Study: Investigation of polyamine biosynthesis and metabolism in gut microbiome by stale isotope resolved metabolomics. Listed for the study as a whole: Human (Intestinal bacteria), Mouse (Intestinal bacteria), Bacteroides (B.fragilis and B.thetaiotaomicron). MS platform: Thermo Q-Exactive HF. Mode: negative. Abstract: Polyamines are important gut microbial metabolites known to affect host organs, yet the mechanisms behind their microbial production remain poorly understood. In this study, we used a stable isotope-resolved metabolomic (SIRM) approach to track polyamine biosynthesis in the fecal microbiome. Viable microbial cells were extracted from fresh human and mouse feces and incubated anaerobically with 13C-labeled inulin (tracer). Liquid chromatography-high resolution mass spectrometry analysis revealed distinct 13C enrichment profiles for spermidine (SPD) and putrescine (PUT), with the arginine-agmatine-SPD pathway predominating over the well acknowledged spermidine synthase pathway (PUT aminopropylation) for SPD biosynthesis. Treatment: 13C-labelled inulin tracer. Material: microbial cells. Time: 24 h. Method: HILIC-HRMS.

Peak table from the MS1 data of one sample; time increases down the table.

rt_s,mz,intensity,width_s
1199,187.9527,1.9e6,12
1199,68.9936,1.9e6,3
1199,62.9952,1.7e6,2
1199,109.9835,1.4e6,3
1199,652.7835,1.3e6,19
1199,147.9603,1.1e6,16
1199,555.8201,1.1e6,5
1199,84.9884,1.0e6,5
1199,326.9146,1.0e6,2
1199,81.9887,9.4e5,7
1199,61.9862,8.7e5,10
1199,256.9242,8.2e5,27
1199,65.9940,7.8e5,4
1199,168.9704,6.9e5,5
1199,85.9836,6.9e5,8
1199,99.9992,6.9e5,5
1199,701.7759,6.7e5,3
1199,59.0118,5.7e5,15
1199,661.7840,5.2e5,11
1199,60.0070,4.7e5,6
1200,321.9116,5.5e5,11
1201,166.9548,9.9e6,5
1201,74.9942,1.4e6,6
1201,68.9935,1.2e6,2
1202,122.9651,2.3e7,3
1202,140.9756,1.7e7,5
1202,91.0197,3.7e6,2
1202,61.9944,1.5e6,6
1204,188.9367,2.1e7,12
1204,171.9578,1.9e7,6
1204,206.9473,8.8e6,12
1204,162.9575,4.0e6,9
1204,96.9859,1.0e6,14
1204,171.1364,9.4e5,64
1204,68.9936,9.2e5,2
1204,223.0257,5.2e5,2
1204,199.9528,4.9e5,12
1204,237.9296,4.6e6,13
1204,392.8859,1.2e6,3
1204,196.9530,1.1e6,13
1204,269.9436,5.5e5,2
1205,166.9548,7.0e6,2
1205,68.9935,7.9e5,2
1206,171.9578,1.2e7,5
1207,166.9548,8.8e6,7
1210,122.9651,1.5e7,4
1212,100.9832,2.2e7,4
1212,115.0740,9.4e5,3
1212,61.9862,8.9e5,5
1213,68.9935,1.0e6,5
1213,116.9571,9.3e5,2
1213,138.9390,8.2e5,4
1215,138.9390,1.7e6,1
1215,310.8748,4.8e5,9
1216,166.9548,2.1e6,2
1216,138.9390,1.2e6,1
1217,101.0584,1.8e6,5
1217,68.9935,1.3e6,4
1217,91.0197,4.5e6,12
1217,115.0740,1.3e6,6
1217,61.9862,1.2e6,6
1217,72.9675,8.9e5,2
1217,187.9317,6.9e5,10
1217,87.0428,6.7e5,7
1217,65.0124,5.7e5,29
1217,59.0118,5.4e5,11
1218,204.9107,2.5e6,9
1218,165.0383,1.4e6,15
1218,244.9032,1.1e6,8
1218,156.9495,8.4e5,17
1220,116.9571,6.9e6,4
1221,72.9675,2.4e6,2
1222,100.9832,1.1e7,2
1222,91.0197,5.4e6,6
1222,138.9390,3.4e6,13
1222,182.9287,2.3e6,11
1222,101.0584,2.0e6,2
1222,68.9936,1.5e6,6
1222,144.9729,1.4e6,5
1222,61.9862,1.1e6,2
1222,200.9393,9.2e5,17
1222,260.8772,4.9e5,10
1222,118.9552,1.1e6,3
1223,61.9946,9.2e5,1
1224,61.0034,5.8e5,1
1224,100.9832,4.6e6,4
1224,72.9675,2.3e6,3
1224,118.9552,1.0e6,2
1226,68.9935,1.3e6,3
1226,116.9571,2.1e7,7
1226,91.0197,4.9e6,8
1226,72.9675,3.4e6,2
1226,118.9552,1.5e6,2
1226,93.0322,6.2e5,13
1227,68.9935,1.0e6,2
1228,61.0033,5.3e5,2
1228,72.9675,2.7e6,2
1229,156.9110,4.9e5,3
1229,172.9233,4.6e5,11
1230,138.9391,1.1e6,3
1230,160.9468,8.1e6,10
1230,198.9027,5.2e6,18
1230,72.9675,4.8e6,2
1230,154.9129,3.4e6,14
1230,100.9832,3.1e6,6
1230,220.8846,2.4e6,15
1230,118.9552,2.1e6,4
1230,101.0584,1.9e6,4
1230,68.9936,1.2e6,7
1230,200.9008,7.6e5,9
1230,139.9730,6.4e5,9
1230,95.9834,5.2e5,9
1230,260.9032,5.0e5,18
1230,156.9110,4.8e5,4
1230,59.0118,4.5e5,8
1232,72.9675,3.2e6,2
1232,238.8567,1.1e6,12
1232,336.8145,9.1e5,15
1232,138.9390,1.3e6,5
1233,72.9675,4.0e6,2
1233,139.9731,6.0e5,2
1233,101.0584,1.6e6,2
1234,118.9552,1.4e6,2
1234,216.9133,9.6e5,11
1234,236.8586,4.8e6,17
1234,298.8588,8.8e5,16
1234,301.8252,5.7e5,10
1234,292.8250,5.1e5,11
1235,72.9675,3.0e6,3
1235,101.0584,1.2e6,2
1238,72.9675,5.6e6,4
1238,118.9552,2.5e6,2
1238,100.9832,2.3e6,1
1238,68.9936,1.7e6,3
1238,162.9449,6.2e5,7
1238,59.0118,5.4e5,3
1238,156.9110,4.6e5,4
1238,74.9656,4.5e5,2
1239,101.0584,1.2e6,2
1239,65.0124,4.9e5,4
1241,61.9944,2.1e6,1
1241,118.9552,1.9e6,3
1241,68.9936,1.7e6,2
1242,154.9129,2.6e6,7
1242,138.9390,1.3e6,8
1242,91.0197,7.3e6,2
1242,72.9675,5.5e6,2
1242,100.9832,2.6e6,3
1242,61.9944,2.6e6,4
1242,101.0584,2.6e6,3
1242,297.0444,2.0e6,56
1242,68.9936,1.9e6,5
1242,115.0740,1.6e6,9
1242,165.0383,1.4e6,24
1242,61.9862,1.2e6,9
1242,93.0322,9.1e5,2
1242,87.0428,9.0e5,4
1242,84.0068,7.4e5,6
1242,59.0118,6.9e5,5
1242,143.1052,5.4e5,12
1242,94.9782,5.4e5,3
1244,101.0584,2.0e6,6
1244,62.9952,1.5e6,6
1245,143.1052,4.8e5,4
1246,72.9675,2.0e6,2
1246,115.0740,1.1e6,3
1246,68.9936,1.0e6,3
1250,91.0197,5.4e6,4
1250,72.9675,2.3e6,5
1250,101.0584,2.0e6,3
1250,68.9935,1.5e6,3
1250,61.9862,1.4e6,7
1250,154.9128,9.8e5,3
1250,138.9390,7.0e5,8
1250,121.0270,6.2e5,16
1250,143.1052,6.0e5,13
1250,115.0740,1.4e6,4
1251,100.9832,1.8e6,3
1253,101.0584,2.0e6,2
1253,115.0740,1.6e6,9
1253,84.0068,5.4e5,8
1254,116.9571,9.1e6,1
1254,91.0197,6.8e6,2
1254,101.0584,2.4e6,1
1254,100.9832,2.2e6,4
1254,68.9936,1.7e6,8
1254,87.0428,8.4e5,9
1254,96.9673,5.1e5,17
1256,116.9571,4.4e6,3
1256,91.0197,3.8e6,6
1256,101.0584,1.5e6,1
1258,101.0584,1.2e6,2
1260,116.9571,2.4e6,2
1260,101.0584,1.6e6,2
1260,100.9832,1.5e6,2
1289,166.9911,3.6e6,3
1295,166.9910,3.4e6,3
1299,166.9911,2.1e6,2
1305,166.9911,3.3e6,2
1311,166.9911,2.6e6,2
1312,100.9832,6.3e5,3
